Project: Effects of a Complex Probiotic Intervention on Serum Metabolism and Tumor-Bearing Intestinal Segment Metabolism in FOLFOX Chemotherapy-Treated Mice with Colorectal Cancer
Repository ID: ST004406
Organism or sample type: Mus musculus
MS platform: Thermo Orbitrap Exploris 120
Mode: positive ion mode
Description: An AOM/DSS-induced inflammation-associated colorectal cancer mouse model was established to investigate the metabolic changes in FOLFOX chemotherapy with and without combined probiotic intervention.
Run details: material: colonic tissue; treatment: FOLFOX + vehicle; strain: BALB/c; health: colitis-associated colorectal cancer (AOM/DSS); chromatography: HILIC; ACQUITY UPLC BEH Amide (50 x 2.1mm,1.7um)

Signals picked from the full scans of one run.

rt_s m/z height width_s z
132 367.026 9.7e5 4 -
132 351.052 8.1e5 3 1
132 355.136 7.8e5 4 1
132 525.134 5.6e5 3 -
132 512.174 5.1e5 3 1
132 150.077 4.8e5 6 -
132 342.061 4.1e5 4 -
132 120.081 3.0e5 4 -
132 245.090 2.6e5 4 -
132 329.058 2.4e5 5 -
132 345.036 2.4e5 4 -
132 383.000 2.3e5 4 -
132 361.118 2.0e5 3 -
132 467.978 2.0e5 4 -
132 237.123 1.8e5 3 -
132 113.047 1.6e5 3 -
132 386.062 1.6e5 3 -
132 534.155 1.4e5 3 -
132 137.107 1.4e5 36 -
132 427.037 1.2e5 4 -
132 152.118 1.2e5 20 -
132 390.113 9.8e4 3 -
132 324.034 9.4e4 3 -
132 411.060 9.4e4 3 -
132 445.987 9.3e4 3 -
133 253.118 1.0e6 3 1
133 357.152 7.4e5 4 1
133 326.083 5.5e5 4 1
133 452.005 3.3e5 4 -
133 348.066 2.9e5 4 -
133 402.285 2.3e5 2 -
133 436.030 1.9e5 4 -
133 302.146 1.8e5 3 -
133 430.012 1.7e5 4 -
133 484.179 1.4e5 3 -
133 164.053 1.2e5 36 -
133 180.102 1.1e5 11 -
133 346.146 1.0e5 3 -
134 144.065 2.8e5 7 -
134 279.043 1.1e5 6 -
